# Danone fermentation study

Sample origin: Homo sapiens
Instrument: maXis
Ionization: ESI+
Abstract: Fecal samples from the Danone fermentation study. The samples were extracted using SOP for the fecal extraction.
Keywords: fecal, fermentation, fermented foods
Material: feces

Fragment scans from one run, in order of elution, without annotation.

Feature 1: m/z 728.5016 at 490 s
              Mass  RelativeIntensity
          117.0912                 65
          175.1304                 60
          215.1433                 47
          355.2650                 29
          414.2983                146
          430.2920                 32
          431.2986                 30
          447.3044                 34
          718.0128                 46
          725.4935                 30
          725.5999                 32
          726.0264                169
          726.5225                162
          728.4976                999

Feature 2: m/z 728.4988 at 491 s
              Mass  RelativeIntensity
           81.0325                 39
          117.0898                 63
          175.1317                 70
          233.1742                 67
          273.1839                 32
          414.3067                 43
          430.2927                 37
          505.3368                 32
          621.4268                 39
          724.6118                 32
          724.9826                 37
          726.0171                162
          726.5167                175
          728.5001                999

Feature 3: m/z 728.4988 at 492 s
              Mass  RelativeIntensity
           81.0301                 28
           99.0792                 21
          117.0894                 90
          175.1270                 22
          186.1221                 60
          215.1474                 23
          302.2135                 27
          414.2944                 40
          447.2938                 24
          505.3354                 30
          725.4514                 54
          726.0165                198
          726.5258                181
          728.4968                999

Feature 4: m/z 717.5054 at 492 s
              Mass  RelativeIntensity
           99.0786                146
          117.0901                999
          157.1215                122
          175.1317                349
          186.1244                363
          215.1462                435
          233.1759                239
          244.1678                333
          273.1854                135
          291.2182                186
          302.2068                122
          389.2547                112
          447.2944                245
          717.5041                203

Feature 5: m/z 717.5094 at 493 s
              Mass  RelativeIntensity
           81.0302                194
          117.0904                999
          157.1020                152
          175.1333                457
          186.1234                567
          204.1379                126
          215.1396                235
          233.1756                528
          244.1636                240
          273.1882                272
          291.2184                181
          313.1963                109
          447.2959                166
          564.3757                116

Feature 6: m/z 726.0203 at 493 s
              Mass  RelativeIntensity
          115.0743                242
          117.0902                725
          175.1316                644
          233.1784                303
          244.1660                551
          273.1918                500
          722.5906                564
          723.3918                763
          723.4869                419
          723.5421                255
          723.5922                660
          724.4055                301
          724.4834                443
          726.0117                999

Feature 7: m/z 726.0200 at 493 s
              Mass  RelativeIntensity
          117.0907                455
          233.1722                226
          389.2498                272
          505.3442                257
          621.4161                297
          722.5139                234
          722.5862                336
          723.3868                999
          723.4767                587
          723.6006                282
          724.0419                257
          724.4033                521
          724.4717                384
          726.0240                826

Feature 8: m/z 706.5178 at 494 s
              Mass  RelativeIntensity
          108.0877                247
          115.0724                215
          117.0899                846
          137.1005                212
          166.1282                338
          175.1314                999
          195.1511                215
          204.1527                523
          233.1740                591
          291.2202                212
          365.1341                849
          366.1390                643
          702.9580                317
          703.4595                300

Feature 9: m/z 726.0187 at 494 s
              Mass  RelativeIntensity
          115.0768                192
          117.0934                392
          175.1308                464
          215.1493                244
          233.1802                268
          302.2049                202
          505.3295                250
          722.5830                196
          723.3879                999
          723.4708                224
          723.5448                170
          724.3916                414
          724.4720                440
          726.0179                683

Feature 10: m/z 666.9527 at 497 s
              Mass  RelativeIntensity
           87.0435                999
          143.1088                126
          181.1233                126
          200.1224                249
          203.1291                178
          229.1469                197
          325.1943                180
          357.2783                135
          365.1421                147
          599.4272                140
          655.4276                104
          663.4537                211
          664.4539                449
          666.9553                562

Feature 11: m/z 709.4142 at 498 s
              Mass  RelativeIntensity
          117.0898                 84
          233.1720                 39
          337.1060                121
          338.1007                 39
          365.1380                260
          366.1333                 64
          414.2961                 42
          651.3223                 54
          653.3508                 59
          706.4684                 71
          707.3077                 49
          707.3973                505
          707.4788                113
          709.4125                999

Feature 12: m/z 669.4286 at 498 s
              Mass  RelativeIntensity
           87.0430                160
          117.0905                 52
          200.1236                113
          203.1289                 62
          258.1699                 48
          279.2384                 70
          357.2767                 89
          646.4341                 75
          666.4514                105
          666.5055                 46
          666.6375                 47
          666.9534                301
          667.4547                328
          669.4318                999

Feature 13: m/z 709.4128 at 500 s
              Mass  RelativeIntensity
           87.0455                 29
          233.1757                 26
          234.0834                 22
          365.1342                153
          366.1395                 31
          414.2972                 29
          579.2747                 28
          651.3378                 22
          653.3548                 75
          706.4795                 36
          707.3063                 25
          707.3995                361
          707.5092                 40
          709.4149                999

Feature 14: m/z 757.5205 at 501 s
              Mass  RelativeIntensity
          117.0925                 41
          175.1315                 31
          186.1231                 22
          215.1486                 34
          273.1873                 23
          313.1969                 29
          365.1375                 23
          505.3359                 20
          746.5408                 23
          754.5721                 20
          755.0412                120
          755.4711                 23
          755.5447                135
          757.5226                999

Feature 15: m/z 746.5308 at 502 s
              Mass  RelativeIntensity
          101.0971                259
          117.0922                999
          157.1193                266
          175.1328                879
          186.1233                436
          215.1455                304
          233.1759                542
          244.1665                481
          255.1523                247
          273.1862                302
          291.2184                293
          302.2045                381
          505.3304                318
          744.8400                624

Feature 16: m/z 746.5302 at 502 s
              Mass  RelativeIntensity
           81.0312                311
          115.0728                235
          117.0924                962
          157.1200                237
          175.1332                999
          176.1341                197
          186.1235                639
          215.1439                585
          233.1731                370
          244.1660                328
          270.7084                213
          273.1868                370
          291.2234                237
          744.8383                320

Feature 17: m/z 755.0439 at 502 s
              Mass  RelativeIntensity
          117.0898                351
          175.1324                259
          186.1241                170
          215.1401                189
          233.1760                238
          244.1686                292
          273.1847                248
          365.1428                165
          389.2539                172
          563.3615                157
          752.5545                210
          752.6182                138
          753.5004                208
          755.0392                999

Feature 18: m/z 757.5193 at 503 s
              Mass  RelativeIntensity
          117.0912                 63
          175.1327                 35
          186.1256                 29
          215.1462                 31
          273.1892                 25
          302.2054                 20
          365.1352                 27
          389.2507                 19
          505.3351                 24
          746.5275                 33
          747.0292                 20
          755.0413                165
          755.5412                153
          757.5210                999

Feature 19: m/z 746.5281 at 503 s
              Mass  RelativeIntensity
          117.0907                999
          175.1314                451
          186.1253                476
          215.1449                410
          233.1724                443
          244.1644                602
          273.1907                227
          331.2167                227
          389.2533                298
          447.2920                276
          505.3346                245
          563.3792                224
          621.4183                205
          679.4613                276

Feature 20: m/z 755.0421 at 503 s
              Mass  RelativeIntensity
          117.0899                679
          175.1332                293
          215.1463                369
          273.1854                185
          365.1354                240
          447.2964                320
          505.3361                346
          563.3861                295
          621.4291                263
          679.4574                202
          747.0191                202
          752.5131                251
          752.5685                249
          755.0428                999

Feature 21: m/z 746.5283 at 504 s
              Mass  RelativeIntensity
          117.0907                999
          175.1340                378
          186.1246                472
          215.1456                314
          233.1734                415
          244.1687                252
          273.1880                232
          302.7082                212
          389.2559                233
          447.2961                242
          505.3365                390
          621.4130                212
          679.4590                224
          744.8422                358

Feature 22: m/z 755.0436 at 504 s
              Mass  RelativeIntensity
          115.0734                103
          117.0906                227
          157.1204                109
          302.2068                104
          313.2032                103
          331.2102                106
          360.2490                 98
          389.2500                138
          447.2932                229
          505.3347                106
          619.4021                121
          747.0270                124
          753.4900                105
          755.0432                999

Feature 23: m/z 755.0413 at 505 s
              Mass  RelativeIntensity
          115.0767                213
          117.0905                510
          175.1320                311
          215.1467                339
          273.1847                321
          291.2134                229
          302.2118                226
          389.2550                302
          447.2958                254
          679.4634                253
          747.0311                203
          752.4324                219
          752.5264                281
          755.0370                999

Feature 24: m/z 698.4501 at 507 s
              Mass  RelativeIntensity
           87.0444                209
          200.1212                 46
          203.1271                 75
          229.1416                 25
          306.2805                 41
          359.2018                 36
          393.2871                 25
          646.4371                 40
          675.4379                 27
          695.5358                 49
          695.9741                372
          696.4805                168
          696.5514                 34
          698.4509                999

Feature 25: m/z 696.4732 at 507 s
              Mass  RelativeIntensity
           87.0447                999
          117.0900                130
          203.1262                178
          229.1379                 95
          233.0801                 94
          414.2961                117
          416.3190                100
          675.4506                117
          693.4465                145
          693.4990                298
          693.9996                176
          694.4634                158
          694.4965                244
          696.4732                943

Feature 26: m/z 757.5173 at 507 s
              Mass  RelativeIntensity
          115.0740                 36
          117.0899                 51
          175.1302                 24
          186.1276                 25
          244.1660                 50
          273.1901                 32
          389.2510                 27
          447.2961                 27
          505.3317                 29
          754.0208                 32
          754.5443                 49
          755.0397                107
          755.5372                122
          757.5196                999

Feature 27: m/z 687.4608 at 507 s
              Mass  RelativeIntensity
           87.0438                999
          101.0719                128
          145.0857                 99
          175.1342                 99
          203.1270                270
          229.1429                120
          258.1658                183
          261.1709                107
          267.7511                 90
          291.2114                 93
          684.4913                101
          685.4296                155
          685.5247                 91
          687.4695                186

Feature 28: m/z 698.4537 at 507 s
              Mass  RelativeIntensity
           87.0442                204
          117.0881                 35
          200.1236                 73
          203.1275                 57
          229.1403                 43
          287.1851                 46
          306.2824                 32
          675.4575                 28
          695.5256                 55
          695.8752                 22
          695.9744                383
          696.4175                 26
          696.4835                191
          698.4510                999

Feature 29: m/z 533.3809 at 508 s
              Mass  RelativeIntensity
          109.1016                 24
          113.0591                 27
          166.1283                 29
          170.9954                 22
          221.1507                 27
          255.0729                 24
          282.2783                 94
          299.3224                 26
          365.1347                 27
          412.6873                 30
          530.3541                 62
          530.3818                 54
          531.3887                210
          533.3819                999

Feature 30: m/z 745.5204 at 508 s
              Mass  RelativeIntensity
          115.0736                737
          117.0910                999
          185.1179                392
          186.1247                894
          233.1758                516
          331.2242                372
          389.2495                382
          447.2876                411
          679.4579                359
          742.4977                643
          742.9939                604
          743.1891                369
          743.5062                663
          745.5139                826

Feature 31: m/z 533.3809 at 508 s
              Mass  RelativeIntensity
           87.0459                 60
          101.0731                 29
          110.0649                 34
          165.0897                 32
          177.1262                 29
          282.2778                 83
          299.2328                 31
          337.1052                 54
          365.1327                 31
          465.3402                 29
          495.3944                 32
          531.3801                215
          531.4383                 30
          533.3820                999

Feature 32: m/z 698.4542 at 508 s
              Mass  RelativeIntensity
           87.0432                127
          145.0848                 63
          200.1217                 69
          203.1200                 74
          258.1700                 39
          515.3198                 43
          675.4448                 43
          676.4451                 34
          695.4841                 34
          695.5301                 37
          695.6303                 40
          695.9703                279
          696.4769                109
          698.4524                999

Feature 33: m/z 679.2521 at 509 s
              Mass  RelativeIntensity
           87.0432                 81
          117.0939                 49
          175.1293                 41
          337.1055                409
          338.1096                124
          357.2763                 91
          358.2827                 52
          365.1340                999
          366.1387                280
          367.1448                 56
          538.5264                 63
          539.5334                 53
          677.4055                102
          677.4645                111

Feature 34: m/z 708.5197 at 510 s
              Mass  RelativeIntensity
          145.1028                215
          149.1333                112
          215.1812                111
          245.1533                249
          309.2547                370
          310.2579                130
          337.2510                387
          355.2616                452
          365.1369                797
          366.1410                183
          412.2863                115
          430.2951                999
          431.2970                335
          708.5246                745

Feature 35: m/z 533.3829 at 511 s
              Mass  RelativeIntensity
           80.9456                 23
          175.1300                 19
          272.1256                 16
          281.2955                 27
          282.2771                 81
          283.2916                 19
          299.6858                 12
          407.2386                 13
          444.5058                 13
          530.4332                 12
          531.3047                 29
          531.3683                 70
          531.4861                 17
          533.3817                999

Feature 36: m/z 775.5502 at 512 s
              Mass  RelativeIntensity
          115.0750                196
          117.0905                999
          175.1319                679
          176.1388                226
          186.1238                420
          215.1446                459
          233.1720                564
          244.1641                324
          273.1873                340
          302.7131                182
          389.2519                202
          447.2943                168
          563.3663                180
          773.5162                184

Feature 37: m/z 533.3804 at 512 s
              Mass  RelativeIntensity
          101.0790                 23
          195.1041                 23
          280.2352                 25
          281.2913                 29
          282.2764                134
          299.2724                 21
          299.3051                 27
          328.1284                 26
          337.0954                 24
          406.3606                 23
          433.4710                 23
          531.3569                120
          531.4044                 87
          533.3796                999

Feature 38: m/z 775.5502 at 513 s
              Mass  RelativeIntensity
           81.0300                221
          101.0953                193
          115.0766                267
          117.0906                999
          157.1233                213
          175.1333                544
          186.1244                662
          215.1440                405
          233.1764                398
          244.1653                347
          255.1573                173
          273.1874                381
          447.2905                210
          505.3379                174

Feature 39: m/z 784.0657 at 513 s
              Mass  RelativeIntensity
          117.0907                399
          175.1313                242
          331.2143                130
          389.2458                155
          505.3352                175
          563.3793                170
          621.4209                169
          679.4578                194
          750.5898                181
          775.5517                171
          776.5526                195
          781.5264                135
          781.5798                182
          784.0651                999

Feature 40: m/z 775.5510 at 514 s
              Mass  RelativeIntensity
           81.0310                241
          101.0974                226
          117.0907                999
          175.1324                494
          186.1261                472
          215.1455                569
          233.1741                702
          244.1646                356
          273.1885                357
          302.2068                212
          389.2505                205
          447.2931                228
          563.3746                230
          737.5010                198

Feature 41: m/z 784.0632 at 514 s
              Mass  RelativeIntensity
           81.0323                106
          101.0945                 91
          117.0906                237
          175.1339                251
          186.1230                 89
          215.1455                 87
          233.1747                153
          389.2534                162
          390.2544                 94
          563.3831                 87
          679.4677                107
          780.4525                131
          781.5817                120
          784.0596                999

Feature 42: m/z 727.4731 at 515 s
              Mass  RelativeIntensity
           87.0440                314
           99.0797                 45
          115.0743                 40
          117.0903                 44
          175.1303                 51
          200.1261                 39
          233.1717                 43
          337.1057                 47
          704.4720                 44
          704.9777                 39
          705.4775                 35
          724.9945                350
          725.4947                232
          727.4701                999

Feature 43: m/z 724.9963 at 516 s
              Mass  RelativeIntensity
           87.0439                850
           99.0789                134
          108.0860                138
          117.0892                418
          157.1214                105
          166.1287                119
          175.1320                272
          200.1221                106
          203.1274                130
          233.1757                160
          337.1072                105
          721.5595                 98
          722.5185                365
          724.9932                999

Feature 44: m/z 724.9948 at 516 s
              Mass  RelativeIntensity
           87.0440                807
          115.0768                 87
          117.0908                293
          157.1235                145
          175.1327                 89
          233.1747                177
          337.1063                131
          349.2612                120
          704.4622                126
          721.4910                128
          722.5170                163
          723.0304                185
          723.4692                240
          724.9976                999

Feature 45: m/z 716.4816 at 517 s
              Mass  RelativeIntensity
           87.0439                999
           88.0451                128
          117.0926                153
          200.1226                257
          203.1294                164
          215.1458                102
          229.1441                159
          261.1630                105
          283.2027                116
          287.1820                146
          414.2981                241
          416.3134                 98
          713.4789                141
          714.5601                103

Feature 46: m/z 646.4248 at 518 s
              Mass  RelativeIntensity
           87.0415                 64
           99.0775                 79
          116.0823                 59
          157.1221                171
          158.1198                 61
          291.2182                 76
          337.1044                918
          643.4425                 61
          643.4880                 64
          643.6207                 63
          643.9490                135
          644.4539                180
          644.5031                116
          646.4266                999

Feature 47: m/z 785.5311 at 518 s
              Mass  RelativeIntensity
          101.0954                102
          117.0905                295
          175.1316                186
          215.1455                126
          244.1673                132
          273.1853                199
          337.1078                147
          365.1355                134
          389.2452                190
          447.2868                123
          471.3161                 96
          783.0557                 95
          783.5662                249
          785.5374                999

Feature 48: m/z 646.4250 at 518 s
              Mass  RelativeIntensity
          135.1150                 55
          157.1210                 88
          254.2008                 52
          337.1048                842
          338.1054                 65
          477.3579                 93
          643.3930                 56
          643.4554                 67
          643.5037                105
          643.9644                144
          644.4006                 81
          644.4617                 89
          644.5300                 55
          646.4299                999

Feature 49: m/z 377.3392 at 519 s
              Mass  RelativeIntensity
           93.0694                 70
           99.1157                 81
          111.0437                162
          121.1018                 78
          133.0858                 65
          135.1203                 75
          151.0950                 94
          153.0927                 70
          240.2371                 78
          249.8769                102
          265.2505                 75
          338.1570                 70
          355.2252                 78
          377.3391                999

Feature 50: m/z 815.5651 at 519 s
              Mass  RelativeIntensity
          117.0866                 79
          233.1732                 92
          244.1684                 74
          291.2133                 66
          337.1033                252
          545.3544                 87
          804.5800                 70
          811.4902                 72
          812.0712                 83
          812.5912                 96
          813.0665                140
          813.5273                127
          813.5690                172
          815.5624                999

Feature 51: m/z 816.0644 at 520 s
              Mass  RelativeIntensity
           87.0418                 47
          115.0743                 57
          117.0900                158
          337.1019                 54
          365.1381                 76
          438.2928                 42
          812.4781                 67
          812.5901                 62
          813.0837                180
          813.5884                208
          814.0757                121
          814.5168                 80
          814.5448                 96
          816.0637                999

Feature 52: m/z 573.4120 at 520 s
              Mass  RelativeIntensity
           99.1181                116
          225.2244                113
          279.2344                127
          291.1625                122
          317.1724                999
          319.1857                171
          337.1016                194
          365.1368                133
          425.3244                130
          557.0811                113
          570.7461                130
          571.3973                127
          571.4614                122
          573.4183                579

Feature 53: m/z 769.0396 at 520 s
              Mass  RelativeIntensity
           87.0454                669
          108.0869                918
          117.0900                999
          229.1412                446
          258.1650                797
          365.1311                385
          391.2839                392
          417.2399                412
          719.4773                500
          748.5123                581
          765.5000                594
          766.5020                486
          767.5240                560
          769.0330                804

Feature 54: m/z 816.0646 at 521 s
              Mass  RelativeIntensity
           81.0339                 34
          117.0906                104
          175.1329                 65
          233.1714                 50
          244.1651                 42
          273.1836                 34
          471.3442                 53
          621.4161                 39
          805.0776                 37
          813.0943                220
          813.5854                203
          814.0901                148
          814.5458                105
          816.0591                999

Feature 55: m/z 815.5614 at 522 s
              Mass  RelativeIntensity
          117.0899                 80
          175.1327                 33
          215.1435                 21
          233.1733                 31
          244.1619                 32
          302.2027                 24
          331.7342                 24
          337.1021                 33
          338.1017                 22
          563.3791                 19
          812.5606                 20
          813.0829                197
          813.5853                218
          815.5634                999

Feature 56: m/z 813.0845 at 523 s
              Mass  RelativeIntensity
          117.0903                579
          175.1335                267
          233.1730                334
          244.1701                265
          302.2070                233
          337.1063                203
          389.2572                231
          505.3167                195
          505.3531                176
          563.3757                243
          621.4142                278
          795.5445                188
          811.0994                178
          813.0880                999

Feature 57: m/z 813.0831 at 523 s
              Mass  RelativeIntensity
          117.0907                398
          175.1346                249
          233.1728                216
          389.2508                155
          505.3342                156
          563.3769                168
          621.4090                178
          737.5012                138
          795.5444                130
          804.5748                193
          805.5680                143
          810.5958                141
          811.1139                230
          813.0883                999

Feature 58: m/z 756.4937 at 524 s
              Mass  RelativeIntensity
           81.0312                 21
           87.0445                168
           99.0798                 22
          200.1264                 25
          203.1268                 34
          229.1409                 25
          233.1757                 22
          337.1031                 59
          338.1059                 35
          365.1421                 25
          733.4879                 43
          754.0145                384
          754.5180                318
          756.4931                999

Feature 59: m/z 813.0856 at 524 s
              Mass  RelativeIntensity
          117.0912                390
          175.1329                282
          233.1740                172
          244.1681                295
          273.1874                135
          389.2459                195
          505.3301                221
          563.3831                162
          621.4221                185
          622.4096                149
          679.4625                230
          680.4507                146
          795.5452                145
          813.0842                999

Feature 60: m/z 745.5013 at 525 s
              Mass  RelativeIntensity
           87.0434                999
           99.0798                163
          115.0737                133
          117.0898                205
          175.1314                199
          186.1236                151
          200.1184                340
          203.1276                244
          229.1437                152
          233.1749                167
          267.1796                158
          743.1914                223
          743.5289                145
          743.8534                341

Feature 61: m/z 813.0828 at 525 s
              Mass  RelativeIntensity
          117.0926                342
          175.1358                175
          233.1744                205
          273.1880                109
          389.2628                131
          447.2931                179
          505.3368                167
          563.3703                141
          621.4130                176
          679.4614                210
          795.5408                122
          804.5690                100
          810.5952                221
          813.0834                999

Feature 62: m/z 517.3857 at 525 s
              Mass  RelativeIntensity
          128.9539                 29
          130.0967                 22
          179.0943                 24
          205.1896                 21
          215.1444                 22
          233.1145                615
          234.1148                 65
          235.1306                254
          273.1728                 22
          428.4867                 25
          430.2603                 23
          496.5942                 26
          515.3545                360
          517.3860                999

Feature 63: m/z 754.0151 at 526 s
              Mass  RelativeIntensity
           87.0437                727
          145.0830                193
          191.1186                104
          200.1219                142
          337.1053                559
          365.1340                421
          475.2812                106
          476.2775                149
          733.4850                221
          750.5440                134
          751.5351                398
          752.0398                119
          752.4764                157
          754.0132                999

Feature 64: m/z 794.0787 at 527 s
              Mass  RelativeIntensity
           99.0795                221
          101.0945                231
          108.0863                356
          117.0907                776
          137.1059                340
          157.1228                329
          159.1375                176
          166.1269                281
          175.1324                746
          204.1550                276
          233.1715                999
          262.1977                340
          291.2170                492
          791.5664                274

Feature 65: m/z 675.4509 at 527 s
              Mass  RelativeIntensity
           99.0798                 63
          121.1009                 43
          157.1205                 54
          206.1415                 69
          215.1643                 54
          337.1054                583
          357.2775                155
          365.1346                999
          366.1285                 55
          672.4570                 57
          672.9705                165
          673.4753                264
          673.5292                 52
          675.4492                778

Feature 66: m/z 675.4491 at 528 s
              Mass  RelativeIntensity
           87.0357                 50
          115.0752                 52
          117.0911                 59
          157.1199                 73
          337.1037                653
          338.1139                 80
          357.2688                 98
          358.2748                 85
          365.1358                999
          366.1403                135
          653.4453                 69
          672.9695                236
          673.4755                274
          675.4490                886

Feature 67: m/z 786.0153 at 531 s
              Mass  RelativeIntensity
           81.0312                 58
           87.0432                174
          200.1127                 54
          229.1436                 59
          365.1393                 55
          445.2311                 63
          733.4855                 62
          762.5114                110
          763.0082                 57
          783.0374                315
          783.5368                183
          783.5930                 49
          784.0403                188
          786.0137                999

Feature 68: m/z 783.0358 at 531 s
              Mass  RelativeIntensity
           87.0433                999
           99.0787                139
          117.0906                151
          175.1293                172
          203.1267                292
          233.1749                201
          365.1401                271
          762.5062                352
          763.0209                261
          763.5109                225
          779.5233                182
          780.4854                175
          780.5629                314
          783.0349                901

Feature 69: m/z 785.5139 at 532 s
              Mass  RelativeIntensity
           87.0437                245
          117.0926                 37
          175.1293                 31
          203.1310                 33
          261.1673                 44
          359.2105                 34
          365.1388                 35
          733.4911                 37
          762.5108                 83
          763.0046                 31
          782.5822                 36
          783.0363                319
          783.5391                254
          785.5173                999

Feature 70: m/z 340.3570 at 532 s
              Mass  RelativeIntensity
           98.1053                 20
          111.1126                 25
          114.0938                 37
          163.0749                114
          174.1339                 20
          198.1776                 20
          206.1636                 22
          254.8353                 22
          292.9668                 19
          303.3071                 21
          304.3205                 21
          338.1071                336
          338.3406                218
          340.3550                999

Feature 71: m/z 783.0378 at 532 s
              Mass  RelativeIntensity
           81.0328                 91
           87.0436                545
           88.0470                 73
          117.0881                126
          203.1227                 85
          233.1695                 78
          258.1627                147
          329.2320                 75
          762.5096                106
          763.0120                208
          779.5244                139
          780.5488                178
          781.0599                147
          783.0368                999

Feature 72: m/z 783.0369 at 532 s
              Mass  RelativeIntensity
           81.0317                 74
           87.0433                561
          200.1236                 76
          203.1259                135
          229.1385                 69
          287.1866                 79
          321.2459                 73
          762.5099                220
          763.0131                186
          763.5150                134
          779.5413                 83
          780.5595                113
          781.0728                213
          783.0391                999

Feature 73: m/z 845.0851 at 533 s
              Mass  RelativeIntensity
          117.0907                 66
          118.0931                 33
          175.1346                 57
          233.1728                 39
          273.1871                 25
          365.1329                 26
          447.2859                 27
          841.5898                 43
          841.9188                 34
          842.1105                236
          842.6072                178
          843.1089                 82
          843.3222                 27
          845.0861                999

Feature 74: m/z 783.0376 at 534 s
              Mass  RelativeIntensity
           87.0443                621
          175.1369                 85
          200.1200                 61
          203.1293                101
          259.1743                 62
          399.2402                 72
          487.3218                 70
          719.5151                 82
          762.5060                243
          763.0156                 72
          779.5376                115
          780.5740                167
          781.0595                187
          783.0399                999

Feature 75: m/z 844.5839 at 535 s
              Mass  RelativeIntensity
           81.0308                 16
           99.0817                 12
          115.0741                 13
          117.0900                 38
          175.1316                 31
          186.1242                 20
          215.1481                 13
          302.2050                 16
          505.3295                 13
          563.3764                 16
          841.5955                 24
          842.1080                180
          842.6102                196
          844.5831                999

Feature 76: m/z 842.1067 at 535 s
              Mass  RelativeIntensity
           99.0800                126
          117.0883                223
          175.1338                170
          233.1777                103
          389.2566                105
          505.3453                123
          563.3799                236
          621.4267                110
          679.4540                142
          795.5517                 97
          839.5845                 98
          839.6215                102
          840.1248                162
          842.1074                999

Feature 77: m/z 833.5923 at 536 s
              Mass  RelativeIntensity
           99.0797                236
          101.0952                290
          115.0746                269
          117.0903                999
          175.1328                528
          186.1256                341
          215.1453                404
          233.1750                396
          244.1657                466
          273.1888                544
          302.2091                306
          389.2574                217
          447.2899                221
          505.3342                256

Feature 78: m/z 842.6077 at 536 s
              Mass  RelativeIntensity
          117.0924                346
          175.1324                268
          233.1765                284
          331.2116                160
          447.2953                182
          505.3355                388
          563.3760                206
          621.4202                277
          679.4621                255
          737.5029                232
          796.5482                149
          839.6334                180
          841.0947                196
          842.6083                999

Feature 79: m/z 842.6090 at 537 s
              Mass  RelativeIntensity
          117.0913                176
          175.1334                171
          233.1742                128
          273.1870                110
          447.2923                189
          505.3338                175
          563.3799                128
          621.4167                120
          679.4597                118
          737.5068                132
          795.5550                130
          839.6349                107
          841.0993                259
          842.6065                999

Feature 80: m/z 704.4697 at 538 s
              Mass  RelativeIntensity
          115.0764                 52
          119.0851                 46
          175.1341                 46
          206.1422                 77
          235.1591                 56
          365.0768                 57
          365.1334                999
          366.1389                205
          701.4006                 48
          701.4860                108
          701.5367                 50
          701.9954                269
          702.4919                148
          704.4729                860

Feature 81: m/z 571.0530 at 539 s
              Mass  RelativeIntensity
          117.0899                 56
          186.1232                 75
          282.2774                192
          283.2820                128
          284.2849                115
          300.3065                 53
          311.3100                130
          312.3103                 52
          447.2864                 62
          561.0889                 56
          567.5624                161
          568.5800                101
          569.4171                 80
          571.0557                999

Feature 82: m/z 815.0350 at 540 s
              Mass  RelativeIntensity
           81.0333                 84
           87.0439                368
          175.1320                 79
          214.1374                 76
          337.0994                 71
          647.4057                 65
          762.5018                 57
          791.5406                195
          792.0373                194
          793.0449                 65
          812.0597                435
          812.5590                341
          813.0708                261
          815.0381                999

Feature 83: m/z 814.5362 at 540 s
              Mass  RelativeIntensity
           87.0426                165
          117.0899                 65
          175.1317                 39
          203.1282                 36
          261.1685                 29
          337.1033                 47
          791.5245                110
          792.0409                 65
          792.5428                 40
          811.6187                 30
          812.0579                274
          812.5588                273
          812.6293                 28
          814.5352                999

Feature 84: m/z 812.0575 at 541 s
              Mass  RelativeIntensity
           87.0442                846
           99.0796                127
          117.0898                188
          145.0877                144
          175.1311                195
          200.1198                117
          233.1735                113
          791.5355                256
          792.0342                184
          808.5491                147
          809.5681                140
          809.6212                144
          810.0894                114
          812.0654                999

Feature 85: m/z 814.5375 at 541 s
              Mass  RelativeIntensity
           81.0302                 50
           87.0438                229
          117.0887                 52
          175.1310                 43
          337.1026                 41
          365.1366                 41
          762.5085                 35
          791.5306                143
          792.0273                 81
          792.5374                 51
          811.6475                 35
          812.0590                371
          812.5598                190
          814.5378                999

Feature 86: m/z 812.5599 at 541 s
              Mass  RelativeIntensity
           87.0441                837
           99.0792                148
          117.0920                141
          203.1255                171
          337.1007                136
          763.5178                123
          791.5366                549
          792.0420                500
          792.5318                156
          809.5460                206
          809.5993                224
          810.0841                161
          810.5892                399
          812.5618                999

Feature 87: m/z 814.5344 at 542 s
              Mass  RelativeIntensity
           81.0308                 50
           87.0437                191
          203.1301                 27
          337.1102                 23
          763.0146                 29
          791.5336                 69
          792.0397                 62
          792.5271                 29
          810.6003                 23
          811.6082                 22
          812.0565                289
          812.5594                286
          812.6332                 40
          814.5331                999

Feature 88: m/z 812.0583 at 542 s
              Mass  RelativeIntensity
           87.0440                999
          117.0901                125
          203.1275                176
          229.1435                 99
          341.1982                117
          533.3264                112
          707.4520                 84
          762.5218                 75
          791.5327                300
          792.0373                330
          792.5352                190
          809.5776                322
          810.0848                138
          812.0550                929

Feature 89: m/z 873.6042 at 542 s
              Mass  RelativeIntensity
          117.0902                175
          233.1796                 57
          337.1020                 47
          496.3433                 37
          563.3770                 51
          698.4973                 55
          853.5853                 46
          869.6053                 39
          870.5931                 42
          870.6408                 41
          870.9078                 38
          871.1285                201
          871.6267                255
          873.6070                999

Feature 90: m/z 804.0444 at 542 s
              Mass  RelativeIntensity
           81.0331                175
           87.0435                999
          108.0864                113
          117.0905                212
          175.1319                233
          200.1195                166
          203.1302                198
          229.1457                259
          233.1760                134
          287.1864                128
          291.2182                111
          337.1003                113
          800.5309                130
          801.5474                114

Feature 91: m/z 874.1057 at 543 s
              Mass  RelativeIntensity
          117.0906                 61
          175.1321                 47
          255.1602                 29
          273.1847                 47
          389.2504                 52
          447.2917                 31
          525.8442                 45
          795.5559                 43
          871.1373                184
          871.6311                130
          872.1379                 97
          872.5317                 30
          872.6017                119
          874.1041                999
